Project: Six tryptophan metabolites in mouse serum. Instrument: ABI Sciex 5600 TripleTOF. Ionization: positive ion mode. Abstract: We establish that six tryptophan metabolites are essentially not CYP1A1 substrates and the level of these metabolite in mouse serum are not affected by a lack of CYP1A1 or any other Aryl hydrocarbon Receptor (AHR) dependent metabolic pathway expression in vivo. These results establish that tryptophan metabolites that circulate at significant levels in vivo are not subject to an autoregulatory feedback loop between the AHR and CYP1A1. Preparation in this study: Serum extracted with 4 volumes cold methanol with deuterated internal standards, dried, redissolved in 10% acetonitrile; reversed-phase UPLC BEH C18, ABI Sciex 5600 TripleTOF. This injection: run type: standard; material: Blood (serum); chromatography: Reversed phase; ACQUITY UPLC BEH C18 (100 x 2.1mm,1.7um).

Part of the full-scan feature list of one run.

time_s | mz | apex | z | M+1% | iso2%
767 | 505.3502 | 4.1e2 | - | - | -
767 | 821.5908 | 3.2e2 | - | - | -
767 | 566.3239 | 3.1e2 | - | - | -
772 | 851.5536 | 1.0e3 | - | - | -
772 | 392.2811 | 9.9e2 | - | - | -
772 | 785.5252 | 6.9e2 | - | - | -
772 | 442.2125 | 5.1e2 | - | - | -
772 | 335.2225 | 3.6e2 | - | - | -
775 | 774.5797 | 1.1e3 | - | - | -
775 | 843.5305 | 9.9e2 | 1 | 81 | -
775 | 595.2565 | 8.5e2 | - | - | -
775 | 412.2712 | 8.4e2 | - | - | -
775 | 841.5074 | 6.7e2 | - | - | -
775 | 419.2528 | 6.6e2 | - | - | -
775 | 506.3598 | 6.6e2 | - | - | -
775 | 890.5404 | 5.3e2 | - | - | -
775 | 184.9855 | 4.5e2 | - | - | -
777 | 548.2734 | 1.1e3 | - | - | -
777 | 351.2524 | 1.0e3 | - | - | -
777 | 767.5384 | 9.9e2 | - | - | -
777 | 808.0492 | 9.4e2 | - | - | -
777 | 820.5358 | 8.9e2 | - | - | -
777 | 406.2479 | 8.1e2 | - | - | -
777 | 748.5796 | 8.0e2 | - | - | -
777 | 437.2564 | 6.8e2 | - | - | -
777 | 387.2327 | 6.7e2 | - | - | -
777 | 338.1696 | 6.1e2 | - | - | -
777 | 217.1066 | 5.3e2 | - | - | -
777 | 817.5166 | 4.9e2 | - | - | -
779 | 779.0627 | 1.1e3 | - | - | -
779 | 852.4684 | 8.7e2 | - | - | -
779 | 795.5628 | 8.5e2 | - | - | -
779 | 331.2048 | 8.3e2 | - | - | -
779 | 863.5064 | 6.9e2 | - | - | -
779 | 876.4994 | 6.4e2 | - | - | -
779 | 798.0322 | 5.6e2 | - | - | -
782 | 904.4736 | 1.2e3 | - | - | -
784 | 873.5393 | 1.1e3 | - | - | -
784 | 837.6076 | 1.0e3 | - | - | -
784 | 774.5412 | 6.8e2 | - | - | -
784 | 836.5366 | 6.1e2 | - | - | -
784 | 855.4754 | 5.4e2 | - | - | -
786 | 337.2334 | 1.0e3 | - | - | -
786 | 811.5275 | 8.8e2 | - | - | -
786 | 315.1779 | 7.1e2 | - | - | -
786 | 85.9406 | 4.2e2 | - | - | -
789 | 293.2051 | 1.0e3 | - | - | -
789 | 479.2987 | 1.0e3 | - | - | -
789 | 412.2772 | 9.7e2 | - | - | -
789 | 108.0805 | 6.9e2 | - | - | -
791 | 798.6002 | 1.0e3 | - | - | -
791 | 400.7727 | 9.8e2 | - | - | -
791 | 184.0732 | 6.2e2 | - | - | -
791 | 182.9615 | 5.5e2 | - | - | -
794 | 916.5148 | 7.9e2 | - | - | -
796 | 784.6482 | 1.1e3 | - | - | -
796 | 406.2479 | 7.4e2 | - | - | -
796 | 829.5361 | 7.3e2 | - | - | -
796 | 392.7820 | 6.4e2 | - | - | -
796 | 380.2101 | 5.9e2 | - | - | -
798 | 403.2794 | 1.2e3 | - | - | -
798 | 724.5243 | 1.0e3 | - | - | -
801 | 480.3405 | 1.1e3 | - | - | -
801 | 851.5887 | 1.0e3 | - | - | -
806 | 319.1609 | 1.2e3 | - | - | -
806 | 815.5512 | 1.1e3 | - | - | -
806 | 304.1754 | 1.1e3 | - | - | -
808 | 860.6048 | 1.0e3 | - | - | -
813 | 802.5412 | 9.9e2 | - | - | -
815 | 858.4932 | 1.0e3 | - | - | -
817 | 732.5487 | 1.0e3 | - | - | -
820 | 824.0334 | 1.1e3 | 2 | 132 | -
825 | 369.3532 | 1.1e3 | - | - | -
825 | 297.2411 | 7.5e2 | - | - | -
827 | 575.5002 | 1.2e3 | - | - | -
827 | 700.5249 | 8.0e2 | - | - | -
829 | 331.2092 | 8.5e2 | - | - | -
829 | 380.2099 | 5.1e2 | - | - | -
832 | 392.2299 | 1.0e3 | - | - | -
832 | 770.5148 | 8.4e2 | - | - | -
834 | 769.5872 | 1.2e3 | - | - | -
834 | 876.4687 | 1.0e3 | - | - | -
834 | 594.3752 | 7.9e2 | - | - | -
834 | 250.1797 | 6.9e2 | - | - | -
834 | 184.9841 | 6.5e2 | - | - | -
836 | 865.5240 | 1.1e3 | - | - | -
839 | 706.4531 | 1.2e3 | - | - | -
839 | 476.3048 | 6.9e2 | - | - | -
839 | 764.5262 | 6.6e2 | - | - | -
841 | 827.5962 | 1.2e3 | - | - | -
841 | 771.5003 | 1.0e3 | - | - | -
841 | 392.7806 | 8.8e2 | - | - | -
841 | 609.5222 | 8.7e2 | - | - | -
844 | 422.2567 | 1.1e3 | - | - | -
844 | 886.5044 | 1.1e3 | - | - | -
844 | 406.7512 | 9.1e2 | - | - | -
844 | 389.2517 | 8.2e2 | - | - | -
844 | 786.5142 | 7.1e2 | - | - | -
844 | 404.7853 | 5.9e2 | - | - | -
846 | 769.5469 | 6.6e2 | - | - | -
846 | 404.7818 | 6.4e2 | - | - | -
848 | 784.0605 | 1.2e3 | - | - | -
848 | 409.2527 | 1.1e3 | - | - | -
848 | 423.7638 | 1.1e3 | - | - | -
848 | 690.4325 | 8.5e2 | - | - | -
848 | 805.0448 | 7.8e2 | - | - | -
848 | 392.2272 | 7.0e2 | - | - | -
848 | 273.1659 | 5.8e2 | - | - | -
851 | 860.4925 | 1.0e3 | 1 | 84 | -
851 | 892.5872 | 8.6e2 | - | - | -
851 | 772.0729 | 6.6e2 | - | - | -
853 | 810.6538 | 1.0e3 | - | - | -
853 | 793.0459 | 1.0e3 | - | - | -
853 | 854.5538 | 9.2e2 | - | - | -
853 | 878.6053 | 8.8e2 | - | - | -
853 | 844.5921 | 7.9e2 | - | - | -
853 | 873.5446 | 7.6e2 | - | - | -
853 | 443.3337 | 7.3e2 | - | - | -
853 | 648.4250 | 6.5e2 | - | - | -
853 | 441.2108 | 6.1e2 | - | - | -
855 | 732.4755 | 6.6e2 | - | - | -
855 | 846.5953 | 6.0e2 | - | - | -
858 | 768.4629 | 1.1e3 | - | - | -
858 | 719.5298 | 6.1e2 | - | - | -
860 | 866.5200 | 9.8e2 | - | - | -
860 | 424.7828 | 9.1e2 | - | - | -
860 | 427.3152 | 8.7e2 | - | - | -
860 | 843.5820 | 6.7e2 | - | - | -
860 | 759.6361 | 5.9e2 | - | - | -
863 | 836.5418 | 1.1e3 | 1 | 83 | -
863 | 756.1489 | 8.8e2 | - | - | -
863 | 817.0578 | 8.5e2 | - | - | -
865 | 801.5499 | 1.2e3 | - | - | -
865 | 126.9616 | 1.2e3 | - | - | -
865 | 866.5780 | 1.0e3 | - | - | -
865 | 819.0587 | 9.8e2 | - | - | -
865 | 792.0532 | 8.9e2 | - | - | -
865 | 853.5823 | 8.8e2 | - | - | -
865 | 759.1589 | 8.3e2 | - | - | -
865 | 743.5363 | 8.0e2 | - | - | -
865 | 565.3512 | 7.5e2 | - | - | -
865 | 741.5188 | 7.1e2 | - | - | -
865 | 702.5350 | 6.3e2 | - | - | -
865 | 894.6043 | 5.4e2 | - | - | -
865 | 433.2535 | 3.8e2 | - | - | -
867 | 789.0459 | 9.4e2 | - | - | -
867 | 521.8272 | 9.3e2 | - | - | -
867 | 480.2808 | 8.5e2 | - | - | -
867 | 980.5865 | 8.4e2 | - | - | -
867 | 664.4145 | 8.3e2 | - | - | -
867 | 963.5649 | 7.1e2 | - | - | -
867 | 839.5546 | 6.8e2 | - | - | -
867 | 502.2963 | 6.5e2 | - | - | -
867 | 779.5629 | 6.5e2 | - | - | -
867 | 406.7486 | 6.1e2 | - | - | -
867 | 100.9561 | 3.7e2 | - | - | -
870 | 777.5708 | 1.2e3 | - | - | -
870 | 854.5716 | 1.0e3 | - | - | -
870 | 424.2708 | 8.8e2 | - | - | -
870 | 418.2484 | 5.8e2 | - | - | -
870 | 304.1762 | 4.9e2 | - | - | -
872 | 769.5879 | 1.1e3 | - | - | -
872 | 810.5340 | 1.1e3 | - | - | -
872 | 877.5952 | 9.4e2 | - | - | -
872 | 868.5240 | 9.4e2 | - | - | -
872 | 823.0396 | 8.4e2 | - | - | -
872 | 852.4747 | 6.7e2 | - | - | -
874 | 861.6183 | 9.5e2 | - | - | -
874 | 650.4366 | 7.3e2 | - | - | -
874 | 873.5691 | 6.5e2 | - | - | -
874 | 319.1611 | 6.1e2 | - | - | -
874 | 419.2594 | 5.3e2 | - | - | -
877 | 820.5292 | 9.9e2 | - | - | -
877 | 873.5306 | 7.8e2 | - | - | -
877 | 887.5032 | 6.7e2 | - | - | -
877 | 870.6062 | 6.5e2 | - | - | -
877 | 447.3838 | 5.1e2 | - | - | -
879 | 678.4326 | 1.2e3 | 1 | 55 | -
879 | 575.5029 | 1.2e3 | - | - | -
879 | 705.4482 | 6.8e2 | - | - | -
879 | 888.5609 | 6.0e2 | - | - | -
879 | 273.1673 | 5.7e2 | - | - | -
879 | 85.9407 | 4.9e2 | - | - | -
882 | 848.5690 | 1.2e3 | - | - | -
882 | 753.5603 | 1.1e3 | - | - | -
882 | 436.2522 | 9.9e2 | - | - | -
882 | 813.0468 | 9.4e2 | - | - | -
882 | 860.4979 | 7.7e2 | - | - | -
882 | 706.4559 | 5.9e2 | - | - | -
882 | 811.0383 | 5.8e2 | - | - | -
884 | 784.0780 | 1.1e3 | - | - | -
884 | 402.7700 | 9.2e2 | - | - | -
884 | 726.5447 | 8.9e2 | - | - | -
884 | 813.5359 | 8.7e2 | - | - | -
884 | 732.4812 | 8.2e2 | - | - | -
884 | 441.2105 | 7.8e2 | - | - | -
884 | 803.0493 | 7.3e2 | - | - | -
884 | 914.5521 | 6.4e2 | - | - | -
886 | 823.6013 | 1.0e3 | - | - | -
886 | 875.5697 | 8.7e2 | - | - | -
886 | 718.5711 | 8.7e2 | - | - | -
886 | 869.5321 | 8.2e2 | - | - | -
886 | 476.3084 | 8.1e2 | - | - | -
886 | 837.0452 | 7.2e2 | 2 | 153 | -
886 | 702.5431 | 7.0e2 | - | - | -
886 | 634.4083 | 7.0e2 | - | - | -
886 | 136.1124 | 4.0e2 | - | - | -
889 | 838.6124 | 1.2e3 | - | - | -
889 | 827.5553 | 9.3e2 | - | - | -
889 | 195.1017 | 3.6e2 | - | - | -
891 | 827.5973 | 1.2e3 | - | - | -
891 | 866.5256 | 1.1e3 | - | - | -
891 | 779.5697 | 1.1e3 | - | - | -
891 | 743.5795 | 1.1e3 | - | - | -
891 | 770.5663 | 1.0e3 | - | - | -
891 | 792.0579 | 8.9e2 | - | - | -
891 | 409.7505 | 8.5e2 | - | - | -
891 | 809.0758 | 7.5e2 | - | - | -
891 | 416.2785 | 7.3e2 | - | - | -
891 | 843.5675 | 6.4e2 | - | - | -
891 | 424.7766 | 5.8e2 | - | - | -
891 | 444.7640 | 5.3e2 | - | - | -
891 | 894.5360 | 5.0e2 | - | - | -
893 | 664.4195 | 1.2e3 | - | - | -
893 | 840.5231 | 8.2e2 | - | - | -
893 | 719.5357 | 6.5e2 | - | - | -
893 | 821.6177 | 5.6e2 | - | - | -
893 | 751.6055 | 5.4e2 | - | - | -
893 | 904.4882 | 4.9e2 | - | - | -
896 | 759.1690 | 9.4e2 | - | - | -
896 | 369.3497 | 8.6e2 | - | - | -
896 | 873.5419 | 7.5e2 | - | - | -
896 | 821.0792 | 7.3e2 | - | - | -
898 | 809.0839 | 9.4e2 | - | - | -
898 | 838.0518 | 8.0e2 | - | - | -
898 | 762.5066 | 7.6e2 | - | - | -
898 | 746.4574 | 7.6e2 | - | - | -
898 | 283.2626 | 7.4e2 | - | - | -
898 | 805.6115 | 6.1e2 | - | - | -
898 | 447.2634 | 5.5e2 | - | - | -
898 | 871.5497 | 5.4e2 | - | - | -
898 | 138.9749 | 5.0e2 | - | - | -
898 | 876.4779 | 4.3e2 | - | - | -
901 | 831.9391 | 1.1e3 | - | - | -
901 | 436.2563 | 7.3e2 | - | - | -
901 | 926.4999 | 5.8e2 | - | - | -
901 | 601.5163 | 5.5e2 | - | - | -
903 | 804.0613 | 8.1e2 | - | - | -
903 | 431.7537 | 7.3e2 | - | - | -
903 | 727.5403 | 6.1e2 | - | - | -
903 | 145.9539 | 3.8e2 | - | - | -
905 | 822.5386 | 9.6e2 | - | - | -
905 | 802.5424 | 9.2e2 | - | - | -
905 | 351.2157 | 7.1e2 | - | - | -
905 | 849.5804 | 6.5e2 | - | - | -
905 | 853.5607 | 6.1e2 | - | - | -
905 | 184.9849 | 5.8e2 | - | - | -
905 | 434.2567 | 5.4e2 | - | - | -
905 | 906.4892 | 5.0e2 | - | - | -
908 | 848.6132 | 9.3e2 | - | - | -
908 | 930.5666 | 8.6e2 | - | - | -
908 | 734.5150 | 7.5e2 | - | - | -
908 | 855.5577 | 6.8e2 | - | - | -
908 | 938.5301 | 6.4e2 | - | - | -
908 | 864.5617 | 5.4e2 | - | - | -
908 | 380.2081 | 5.4e2 | - | - | -
908 | 863.0550 | 4.5e2 | - | - | -
908 | 128.9614 | 3.3e2 | - | - | -
910 | 648.4247 | 8.3e2 | - | - | -
910 | 718.4604 | 7.9e2 | - | - | -
910 | 844.5802 | 6.3e2 | - | - | -
910 | 319.1593 | 5.4e2 | - | - | -
910 | 100.9567 | 4.1e2 | - | - | -
912 | 732.5500 | 1.1e3 | - | - | -
912 | 870.5412 | 9.2e2 | - | - | -
912 | 882.5837 | 9.0e2 | - | - | -
912 | 429.2925 | 8.3e2 | - | - | -
912 | 808.0698 | 8.3e2 | - | - | -
912 | 878.5214 | 5.9e2 | - | - | -
912 | 811.0458 | 5.6e2 | - | - | -
912 | 782.0994 | 5.0e2 | - | - | -
912 | 611.3780 | 4.4e2 | - | - | -
915 | 924.5681 | 9.8e2 | - | - | -
915 | 887.5149 | 8.3e2 | - | - | -
915 | 408.2578 | 7.5e2 | - | - | -
915 | 445.2689 | 6.0e2 | - | - | -
915 | 775.5907 | 4.3e2 | - | - | -
917 | 894.5982 | 8.5e2 | - | - | -
917 | 865.5210 | 8.5e2 | - | - | -
917 | 809.6511 | 8.5e2 | - | - | -
917 | 790.0447 | 7.1e2 | - | - | -
917 | 824.5975 | 6.9e2 | - | - | -
917 | 828.0575 | 6.6e2 | - | - | -
917 | 652.4209 | 6.1e2 | - | - | -
917 | 910.5106 | 5.0e2 | - | - | -
920 | 678.4714 | 1.2e3 | - | - | -
920 | 847.5431 | 1.1e3 | - | - | -
920 | 890.5316 | 9.9e2 | - | - | -
920 | 896.5423 | 9.5e2 | 1 | 72 | -
920 | 873.5556 | 9.3e2 | - | - | -
920 | 825.0531 | 8.0e2 | - | - | -
920 | 884.5040 | 6.4e2 | - | - | -
920 | 399.3058 | 3.9e2 | - | - | -
922 | 446.2646 | 1.2e3 | - | - | -
922 | 876.5889 | 1.2e3 | - | - | -
922 | 424.2714 | 1.0e3 | 2 | 55 | -
922 | 889.5263 | 6.9e2 | - | - | -
922 | 814.0403 | 6.6e2 | - | - | -
922 | 760.4703 | 6.4e2 | - | - | -
922 | 842.5264 | 6.2e2 | - | - | -
922 | 875.5774 | 6.2e2 | - | - | -
924 | 898.5786 | 1.1e3 | - | - | -
924 | 843.5715 | 9.5e2 | - | - | -
924 | 854.5644 | 8.8e2 | - | - | -
924 | 779.5575 | 8.2e2 | - | - | -
924 | 862.5546 | 7.4e2 | - | - | -
924 | 458.3484 | 4.2e2 | - | - | -
927 | 831.9410 | 8.9e2 | - | - | -
927 | 901.5134 | 8.8e2 | - | - | -
927 | 907.5737 | 7.2e2 | - | - | -
927 | 433.7510 | 7.1e2 | - | - | -
927 | 962.5562 | 5.4e2 | - | - | -
927 | 956.5035 | 4.9e2 | - | - | -
927 | 386.1685 | 4.3e2 | - | - | -
927 | 226.1800 | 4.1e2 | - | - | -
927 | 916.5222 | 4.0e2 | - | - | -
929 | 446.7634 | 1.2e3 | - | - | -
929 | 704.4480 | 1.2e3 | - | - | -
929 | 812.5504 | 1.1e3 | - | - | -
929 | 429.2877 | 1.0e3 | 2 | 63 | -
929 | 908.5785 | 7.6e2 | - | - | -
929 | 883.4955 | 6.2e2 | - | - | -
929 | 371.3168 | 5.8e2 | - | - | -
929 | 150.1274 | 5.2e2 | - | - | -
929 | 444.7646 | 5.1e2 | - | - | -
929 | 734.4966 | 4.6e2 | - | - | -
931 | 622.4074 | 9.6e2 | - | - | -
931 | 817.0560 | 6.5e2 | - | - | -
931 | 863.5162 | 6.2e2 | - | - | -
931 | 409.7535 | 5.9e2 | - | - | -
931 | 389.2502 | 5.8e2 | - | - | -
931 | 438.3775 | 5.6e2 | - | - | -
931 | 863.5631 | 5.3e2 | - | - | -
934 | 886.5219 | 1.2e3 | - | - | -
934 | 820.0718 | 1.1e3 | - | - | -
934 | 371.3662 | 9.8e2 | - | - | -
934 | 867.5338 | 6.9e2 | - | - | -
934 | 853.5340 | 5.3e2 | - | - | -
936 | 825.0407 | 1.1e3 | - | - | -
936 | 832.0667 | 1.0e3 | - | - | -
936 | 833.0728 | 9.0e2 | - | - | -
936 | 726.5397 | 8.2e2 | - | - | -
936 | 476.3076 | 6.3e2 | - | - | -
936 | 728.5567 | 4.8e2 | - | - | -
936 | 99.9686 | 3.5e2 | - | - | -
939 | 804.9985 | 6.3e2 | - | - | -
939 | 331.2098 | 5.4e2 | - | - | -
939 | 305.1554 | 3.9e2 | - | - | -
941 | 892.5331 | 1.0e3 | - | - | -
941 | 871.5476 | 8.9e2 | - | - | -
941 | 850.0499 | 8.6e2 | - | - | -
941 | 789.5564 | 8.4e2 | - | - | -
941 | 930.4867 | 7.5e2 | - | - | -
941 | 892.5864 | 6.6e2 | - | - | -
941 | 405.7688 | 3.6e2 | - | - | -
943 | 775.5479 | 9.0e2 | - | - | -
943 | 682.4643 | 8.3e2 | - | - | -
943 | 866.5095 | 7.7e2 | - | - | -
943 | 601.5177 | 6.9e2 | - | - | -
943 | 936.5285 | 5.5e2 | - | - | -
946 | 827.5536 | 1.1e3 | - | - | -
946 | 908.5014 | 8.1e2 | - | - | -
946 | 845.5266 | 8.1e2 | - | - | -
946 | 909.5080 | 7.7e2 | - | - | -
946 | 800.0387 | 7.6e2 | - | - | -
946 | 319.1608 | 7.1e2 | - | - | -
946 | 431.2581 | 7.0e2 | - | - | -
946 | 862.6171 | 6.0e2 | - | - | -
946 | 860.4845 | 4.5e2 | - | - | -
946 | 100.9568 | 3.9e2 | - | - | -
948 | 512.4164 | 1.2e3 | - | - | -
948 | 882.5755 | 8.2e2 | - | - | -
948 | 369.3538 | 7.5e2 | - | - | -
948 | 839.0443 | 7.0e2 | - | - | -
948 | 443.3340 | 6.8e2 | - | - | -
948 | 412.7720 | 6.5e2 | - | - | -
948 | 794.0514 | 5.7e2 | - | - | -
948 | 841.5259 | 5.3e2 | - | - | -
948 | 250.1774 | 4.9e2 | - | - | -
950 | 788.0372 | 1.0e3 | - | - | -
950 | 831.9517 | 7.7e2 | - | - | -
950 | 779.5647 | 7.3e2 | - | - | -
950 | 556.4404 | 6.6e2 | - | - | -
950 | 665.4540 | 3.8e2 | - | - | -
953 | 846.5329 | 1.2e3 | - | - | -
953 | 820.0757 | 8.4e2 | - | - | -
953 | 420.2562 | 6.4e2 | - | - | -
953 | 407.3360 | 6.3e2 | - | - | -
953 | 217.1044 | 4.4e2 | - | - | -
955 | 771.6074 | 1.2e3 | - | - | -
